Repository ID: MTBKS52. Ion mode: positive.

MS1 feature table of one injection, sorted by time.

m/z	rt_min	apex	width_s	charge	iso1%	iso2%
692.710	16.28	2.7e1	6	-	-	-
603.588	16.29	1.8e1	5	-	-	-
559.511	16.29	1.7e1	3	-	-	-
245.886	16.29	1.1e1	4	-	-	-
171.156	16.29	1.0e1	6	-	-	-
742.711	16.29	9.1e0	5	-	-	-
532.487	16.29	8.7e0	4	-	-	-
569.593	16.30	2.4e1	13	-	-	-
675.659	16.30	2.3e1	5	-	-	-
555.578	16.30	1.9e1	4	-	-	-
512.525	16.30	3.1e1	4	-	-	-
690.696	16.30	2.5e1	5	-	-	-
498.513	16.30	2.1e1	3	-	-	-
570.616	16.30	1.6e1	4	-	-	-
531.468	16.30	1.5e1	4	-	-	-
602.588	16.31	4.1e1	3	-	-	-
538.533	16.31	3.8e1	6	-	-	-
664.675	16.31	3.3e1	4	-	-	-
610.203	16.31	1.9e1	4	-	-	-
631.596	16.31	1.8e1	6	-	-	-
526.437	16.31	1.7e1	7	-	-	-
241.897	16.31	1.0e1	5	-	-	-
583.495	16.31	8.1e0	7	-	-	-
576.556	16.32	4.1e1	16	-	-	-
589.565	16.32	2.1e1	9	-	-	-
673.640	16.32	1.8e1	2	-	-	-
727.694	16.32	8.1e0	2	-	-	-
479.433	16.32	8.1e0	7	-	-	-
603.579	16.33	2.9e1	5	-	-	-
587.536	16.33	2.3e1	7	-	-	-
453.797	16.33	1.5e1	7	-	-	-
577.559	16.34	2.9e1	12	-	-	-
574.545	16.34	2.6e1	3	-	-	-
406.347	16.34	2.5e1	8	-	-	-
526.546	16.34	2.4e1	4	-	-	-
339.354	16.34	2.2e1	5	-	-	-
584.628	16.34	1.5e1	6	-	-	-
688.673	16.35	2.6e1	7	-	-	-
558.528	16.35	2.2e1	4	-	-	-
583.605	16.35	1.9e1	3	-	-	-
497.486	16.35	1.1e1	4	-	-	-
928.272	16.35	1.0e1	2	-	-	-
171.151	16.35	9.0e0	4	-	-	-
540.559	16.35	4.0e1	14	-	-	-
602.578	16.35	3.9e1	4	-	-	-
565.560	16.35	2.8e1	13	-	-	-
579.581	16.35	2.8e1	5	-	-	-
647.648	16.35	2.1e1	4	-	-	-
506.481	16.35	1.9e1	12	-	-	-
548.521	16.36	3.2e1	33	-	-	-
652.699	16.36	2.9e1	4	-	-	-
658.645	16.36	2.7e1	5	-	-	-
142.991	16.36	9.1e0	4	-	-	-
496.497	16.37	3.0e1	4	-	-	-
597.635	16.37	2.0e1	4	-	-	-
677.688	16.37	1.8e1	3	-	-	-
610.642	16.38	3.7e1	8	-	-	-
635.629	16.38	2.6e1	3	-	-	-
628.587	16.38	2.5e1	5	-	-	-
619.614	16.38	2.4e1	4	-	-	-
663.682	16.38	2.3e1	3	-	-	-
102.078	16.38	1.7e1	5	-	-	-
730.729	16.38	1.3e1	4	-	-	-
742.727	16.38	1.1e1	5	-	-	-
243.899	16.39	2.7e1	6	-	-	-
537.518	16.39	2.6e1	9	-	-	-
141.000	16.39	2.2e1	5	-	-	-
691.703	16.39	2.0e1	5	-	-	-
704.722	16.39	1.9e1	4	-	-	-
113.020	16.39	1.2e1	3	-	-	-
103.961	16.40	3.2e1	44	-	-	-
702.690	16.40	2.7e1	4	-	-	-
141.962	16.40	2.7e1	7	-	-	-
528.552	16.40	2.0e1	7	-	-	-
639.230	16.40	1.8e1	6	-	-	-
336.340	16.40	1.3e1	6	-	-	-
571.506	16.40	1.0e1	4	-	-	-
716.712	16.41	2.1e1	11	-	-	-
657.603	16.41	1.7e1	4	-	-	-
105.961	16.41	9.8e0	3	-	-	-
575.425	16.41	9.1e0	3	-	-	-
184.993	16.41	4.2e1	5	-	-	-
512.524	16.41	3.0e1	6	-	-	-
534.517	16.41	2.9e1	5	-	-	-
633.607	16.41	2.4e1	3	-	-	-
927.247	16.41	1.5e1	3	1	80	-
110.027	16.41	9.1e0	6	-	-	-
596.627	16.42	4.1e1	15	-	-	-
538.550	16.42	3.7e1	7	-	-	-
112.522	16.42	1.3e1	4	-	-	-
470.480	16.42	1.2e1	9	-	-	-
722.737	16.42	1.2e1	4	-	-	-
590.576	16.43	4.3e1	3	-	-	-
607.603	16.43	3.3e1	8	-	-	-
595.611	16.43	2.6e1	6	-	-	-
182.973	16.43	2.5e1	7	-	-	-
539.546	16.43	2.1e1	4	-	-	-
627.561	16.43	1.5e1	5	-	-	-
452.418	16.43	1.2e1	8	-	-	-
101.016	16.43	6.9e0	4	-	-	-
674.669	16.44	3.0e1	6	-	-	-
520.493	16.44	2.4e1	7	-	-	-
429.297	16.44	4.1e0	4	-	-	-
686.663	16.45	2.2e1	5	-	-	-
102.080	16.45	1.7e1	5	-	-	-
495.475	16.45	1.3e1	4	-	-	-
633.626	16.46	2.5e1	6	-	-	-
618.615	16.46	4.1e1	5	-	-	-
636.653	16.46	3.6e1	6	-	-	-
567.570	16.46	3.0e1	5	-	-	-
585.534	16.46	1.6e1	4	-	-	-
199.191	16.46	8.1e0	6	-	-	-
610.632	16.47	3.6e1	13	-	-	-
540.544	16.47	3.5e1	5	-	-	-
642.604	16.47	3.0e1	5	-	-	-
644.623	16.47	2.8e1	8	-	-	-
555.592	16.47	1.9e1	5	-	-	-
676.688	16.48	3.2e1	7	-	-	-
593.580	16.48	3.1e1	6	-	-	-
623.646	16.48	2.4e1	9	-	-	-
391.302	16.48	1.7e1	8	-	-	-
453.795	16.48	1.5e1	4	-	-	-
465.416	16.48	1.3e1	4	-	-	-
506.488	16.48	1.3e1	4	-	-	-
486.506	16.48	9.3e0	3	-	-	-
638.651	16.49	4.2e1	6	-	-	-
664.669	16.49	3.0e1	7	-	-	-
139.997	16.49	2.4e1	6	-	-	-
103.959	16.49	2.1e1	6	-	-	-
141.960	16.49	1.6e1	2	-	-	-
111.525	16.49	1.5e1	4	-	-	-
124.091	16.49	1.3e1	6	-	-	-
142.997	16.49	8.1e0	7	-	-	-
522.505	16.50	3.0e1	5	-	-	-
656.626	16.50	2.0e1	12	-	-	-
533.492	16.50	1.7e1	5	-	-	-
514.545	16.50	1.7e1	5	-	-	-
145.962	16.50	1.2e1	5	-	-	-
705.691	16.50	1.1e1	4	-	-	-
670.624	16.51	2.1e1	5	-	-	-
518.476	16.51	1.0e1	5	-	-	-
619.606	16.52	2.7e1	12	-	-	-
614.577	16.52	2.5e1	6	-	-	-
675.659	16.52	1.8e1	4	-	-	-
492.451	16.52	1.0e1	6	-	-	-
110.022	16.52	9.1e0	6	-	-	-
666.682	16.52	3.4e1	6	-	-	-
650.667	16.52	3.3e1	10	-	-	-
588.559	16.52	3.2e1	7	-	-	-
391.296	16.52	2.0e1	6	-	-	-
679.706	16.52	1.8e1	7	-	-	-
632.616	16.53	4.3e1	14	-	-	-
578.571	16.53	4.3e1	3	-	-	-
567.579	16.53	2.8e1	3	-	-	-
624.661	16.53	2.7e1	5	-	-	-
215.133	16.53	2.0e1	10	-	-	-
147.944	16.53	6.0e0	8	-	-	-
217.116	16.54	2.2e1	3	-	-	-
686.677	16.54	1.9e1	6	-	-	-
573.511	16.54	1.6e1	12	-	-	-
243.892	16.54	1.6e1	3	-	-	-
721.603	16.54	1.0e1	5	-	-	-
100.017	16.54	5.1e0	4	-	-	-
552.564	16.55	3.9e1	10	-	-	-
568.585	16.55	3.7e1	8	-	-	-
526.545	16.55	3.0e1	4	-	-	-
581.586	16.55	2.7e1	5	-	-	-
143.962	16.55	2.1e1	3	-	-	-
560.534	16.55	2.1e1	6	-	-	-
170.104	16.55	1.6e1	8	-	-	-
112.524	16.55	7.1e0	8	-	-	-
622.644	16.56	3.9e1	9	-	-	-
574.546	16.56	3.3e1	5	-	-	-
628.585	16.56	2.8e1	9	-	-	-
667.609	16.56	1.6e1	3	-	-	-
157.087	16.56	1.3e1	6	-	-	-
105.960	16.56	1.1e1	9	-	-	-
536.528	16.57	3.1e1	6	-	-	-
633.614	16.57	2.9e1	6	-	-	-
602.574	16.57	3.3e1	9	-	-	-
538.550	16.57	3.0e1	3	-	-	-
553.558	16.57	2.3e1	4	-	-	-
496.494	16.57	2.0e1	5	-	-	-
532.494	16.58	1.6e1	7	-	-	-
182.970	16.58	1.4e1	3	-	-	-
544.493	16.58	1.2e1	5	-	-	-
541.578	16.58	9.1e0	5	-	-	-
568.597	16.59	3.7e1	4	-	-	-
591.577	16.59	3.1e1	14	-	-	-
715.186	16.59	1.1e1	10	-	-	-
146.988	16.60	4.3e1	10	-	-	-
624.646	16.60	3.4e1	7	-	-	-
630.610	16.60	3.2e1	14	-	-	-
621.626	16.60	2.7e1	16	-	-	-
573.499	16.60	2.1e1	4	-	-	-
533.483	16.60	1.7e1	5	-	-	-
708.722	16.60	1.3e1	5	-	-	-
186.992	16.60	1.1e1	7	-	-	-
727.689	16.60	7.9e0	5	-	-	-
760.757	16.60	7.1e0	6	-	-	-
630.600	16.61	2.6e1	8	-	-	-
525.526	16.61	2.0e1	5	-	-	-
586.537	16.61	1.7e1	7	-	-	-
518.466	16.61	1.2e1	6	-	-	-
567.465	16.61	5.7e0	4	-	-	-
593.582	16.62	2.6e1	4	-	-	-
102.085	16.62	2.5e1	5	-	-	-
139.991	16.62	2.0e1	3	-	-	-
508.502	16.62	1.9e1	5	-	-	-
728.726	16.62	1.1e1	6	-	-	-
671.630	16.62	1.1e1	6	-	-	-
550.547	16.63	4.1e1	4	-	-	-
604.584	16.63	3.7e1	5	-	-	-
497.482	16.63	1.0e1	4	-	-	-
677.684	16.63	2.1e1	5	-	-	-
217.115	16.63	1.8e1	6	-	-	-
684.656	16.63	1.7e1	5	-	-	-
129.993	16.63	1.2e1	3	-	-	-
620.616	16.64	4.1e1	6	-	-	-
560.515	16.64	2.1e1	4	-	-	-
549.515	16.64	1.9e1	3	-	-	-
569.594	16.64	1.5e1	4	-	-	-
505.448	16.64	1.2e1	4	-	-	-
436.358	16.65	4.3e1	6	-	-	-
662.667	16.65	2.9e1	7	-	-	-
170.100	16.65	1.5e1	4	-	-	-
598.638	16.65	1.3e1	3	-	-	-
355.291	16.65	9.3e0	5	-	-	-
590.577	16.66	4.3e1	10	-	-	-
338.355	16.66	4.2e1	5	-	-	-
261.156	16.66	3.1e1	5	-	-	-
642.597	16.66	2.1e1	2	-	-	-
112.021	16.66	2.0e1	7	-	-	-
520.484	16.66	1.8e1	2	-	-	-
645.622	16.66	1.7e1	5	-	-	-
528.550	16.66	1.6e1	6	-	-	-
653.581	16.66	9.1e0	5	-	-	-
664.677	16.67	3.5e1	9	-	-	-
646.623	16.67	2.9e1	7	-	-	-
173.087	16.67	7.1e0	6	-	-	-
623.629	16.68	2.5e1	9	-	-	-
522.508	16.68	2.2e1	3	-	-	-
646.632	16.68	4.1e1	5	-	-	-
539.538	16.68	1.9e1	4	-	-	-
215.137	16.68	1.7e1	4	-	-	-
673.635	16.68	1.3e1	4	-	-	-
185.125	16.68	8.2e0	3	-	-	-
524.531	16.69	3.1e1	6	-	-	-
560.526	16.69	3.1e1	5	-	-	-
536.535	16.69	3.1e1	4	-	-	-
617.584	16.69	2.4e1	12	-	-	-
184.994	16.69	1.8e1	5	-	-	-
136.031	16.69	1.5e1	7	-	-	-
102.098	16.69	1.4e1	3	-	-	-
487.393	16.69	1.3e1	4	-	-	-
673.686	16.69	1.2e1	4	-	-	-
552.556	16.70	3.9e1	4	-	-	-
554.574	16.70	3.4e1	9	-	-	-
644.618	16.70	3.2e1	5	-	-	-
656.625	16.70	2.1e1	6	-	-	-
651.679	16.70	1.6e1	7	-	-	-
714.695	16.70	1.4e1	4	-	-	-
147.936	16.70	1.2e1	5	-	-	-
140.993	16.70	8.1e0	6	-	-	-
562.548	16.71	3.6e1	15	-	-	-
538.539	16.71	3.5e1	4	-	-	-
588.559	16.71	2.8e1	8	-	-	-
406.348	16.71	1.9e1	4	-	-	-
498.508	16.71	1.9e1	9	-	-	-
167.039	16.71	1.8e1	3	-	-	-
250.186	16.71	1.2e1	4	-	-	-
143.961	16.71	1.1e1	4	-	-	-
703.725	16.71	9.8e0	3	-	-	-
695.611	16.71	8.1e0	4	-	-	-
695.715	16.71	6.1e0	5	-	-	-
604.585	16.72	4.3e1	4	-	-	-
607.612	16.72	2.9e1	5	-	-	-
533.495	16.72	1.5e1	5	-	-	-
359.250	16.72	1.4e1	3	-	-	-
707.495	16.72	1.0e1	3	-	-	-
514.541	16.72	9.8e0	4	-	-	-
693.728	16.72	9.1e0	6	-	-	-
141.962	16.72	8.5e0	6	-	-	-
636.651	16.73	4.1e1	8	-	-	-
596.616	16.73	3.9e1	12	-	-	-
171.153	16.73	1.6e1	9	-	-	-
645.633	16.73	1.4e1	8	-	-	-
736.690	16.73	7.9e0	5	-	-	-
549.526	16.74	2.3e1	8	-	-	-
567.568	16.74	3.2e1	7	-	-	-
602.571	16.74	3.1e1	6	-	-	-
652.667	16.74	2.7e1	4	-	-	-
677.673	16.74	2.4e1	3	-	-	-
539.529	16.74	2.4e1	4	-	-	-
510.507	16.74	2.3e1	4	-	-	-
496.480	16.74	2.1e1	5	-	-	-
696.659	16.74	1.9e1	4	-	-	-
542.577	16.74	1.8e1	7	-	-	-
643.603	16.74	1.7e1	4	-	-	-
170.109	16.74	1.0e1	6	-	-	-
158.971	16.74	9.9e0	9	-	-	-
576.561	16.75	3.4e1	7	-	-	-
658.630	16.75	3.3e1	5	-	-	-
595.593	16.75	3.2e1	5	-	-	-
600.566	16.75	1.7e1	6	-	-	-
102.094	16.75	1.5e1	6	-	-	-
611.660	16.75	1.4e1	7	-	-	-
687.676	16.75	1.1e1	4	-	-	-
579.577	16.76	2.9e1	12	-	-	-
536.523	16.76	2.7e1	7	-	-	-
623.651	16.76	2.3e1	5	-	-	-
615.563	16.76	2.0e1	9	-	-	-
710.663	16.76	1.5e1	2	-	-	-
338.353	16.77	3.4e1	3	-	-	-
563.541	16.77	2.5e1	7	-	-	-
586.545	16.77	2.2e1	9	-	-	-
601.554	16.77	2.1e1	3	-	-	-
693.619	16.77	1.2e1	6	-	-	-
669.634	16.77	1.0e1	3	-	-	-
616.585	16.78	3.4e1	5	-	-	-
550.538	16.78	3.4e1	10	-	-	-
678.699	16.78	3.0e1	5	-	-	-
610.637	16.79	3.1e1	7	-	-	-
534.501	16.79	3.0e1	4	-	-	-
607.600	16.79	2.9e1	3	-	-	-
688.671	16.79	2.8e1	5	-	-	-
184.993	16.79	1.6e1	4	-	-	-
722.768	16.79	7.4e0	6	-	-	-
780.754	16.79	5.1e0	6	-	-	-
588.549	16.79	2.7e1	6	-	-	-
619.607	16.79	2.3e1	4	-	-	-
526.433	16.79	1.2e1	4	-	-	-
708.764	16.79	1.0e1	5	-	-	-
551.545	16.80	2.6e1	12	-	-	-
676.687	16.80	2.6e1	7	-	-	-
652.689	16.80	2.1e1	8	-	-	-
572.531	16.80	1.7e1	6	-	-	-
139.990	16.80	1.1e1	7	-	-	-
520.500	16.81	2.1e1	7	-	-	-
517.462	16.81	1.0e1	5	-	-	-
452.431	16.81	1.0e1	4	-	-	-
243.139	16.81	5.1e0	5	-	-	-
414.283	16.82	3.4e1	5	-	-	-
630.593	16.82	3.2e1	7	-	-	-
589.553	16.82	2.7e1	8	-	-	-
510.513	16.82	2.5e1	3	-	-	-
644.622	16.82	2.4e1	6	-	-	-
506.485	16.82	2.0e1	3	-	-	-
102.098	16.82	1.4e1	5	-	-	-
157.087	16.82	1.1e1	7	-	-	-
470.463	16.82	1.0e1	5	-	-	-
444.356	16.82	7.1e0	5	-	-	-
638.663	16.83	3.5e1	4	-	-	-
136.032	16.83	1.2e1	7	-	-	-
129.995	16.83	1.0e1	3	-	-	-
624.639	16.84	3.0e1	9	-	-	-
674.665	16.84	2.9e1	3	-	-	-
628.593	16.84	2.7e1	8	-	-	-
524.532	16.84	2.6e1	3	-	-	-
579.565	16.84	2.5e1	6	-	-	-
597.609	16.84	2.2e1	4	-	-	-
642.596	16.84	1.9e1	4	-	-	-
468.455	16.84	8.1e0	4	-	-	-
251.194	16.84	6.1e0	3	-	-	-
656.624	16.85	2.0e1	7	-	-	-
664.678	16.85	3.3e1	10	-	-	-
574.539	16.85	2.8e1	12	-	-	-
575.541	16.85	2.2e1	4	-	-	-
547.507	16.85	1.8e1	4	-	-	-
707.644	16.85	1.1e1	5	-	-	-
365.898	16.85	5.6e0	3	-	-	-
550.539	16.86	3.5e1	5	-	-	-
553.556	16.86	2.5e1	7	-	-	-
520.492	16.86	2.1e1	4	-	-	-
535.510	16.86	1.7e1	6	-	-	-
533.502	16.86	1.4e1	4	-	-	-
650.666	16.87	3.6e1	4	-	-	-
637.652	16.87	2.3e1	5	-	-	-
250.180	16.87	1.4e1	5	-	-	-
480.464	16.87	1.1e1	4	-	-	-
124.089	16.87	9.1e0	4	-	-	-
173.083	16.87	7.5e0	7	-	-	-
582.467	16.87	6.1e0	2	-	-	-
215.135	16.88	1.9e1	5	-	-	-
265.971	16.88	1.8e1	6	-	-	-
229.143	16.88	1.7e1	6	-	-	-
572.523	16.89	2.3e1	6	-	-	-
706.716	16.89	1.9e1	6	-	-	-
720.729	16.89	1.2e1	3	-	-	-
595.618	16.90	2.5e1	5	-	-	-
704.711	16.90	2.2e1	8	-	-	-
719.721	16.90	1.3e1	3	-	-	-
748.766	16.90	1.0e1	3	-	-	-
425.225	16.90	6.1e0	7	-	-	-
638.655	16.90	3.4e1	5	-	-	-
523.501	16.91	2.2e1	5	-	-	-
570.478	16.91	1.9e1	6	-	-	-
610.191	16.91	8.1e0	4	-	-	-
304.980	16.91	7.1e0	5	-	-	-
492.453	16.91	7.1e0	3	-	-	-
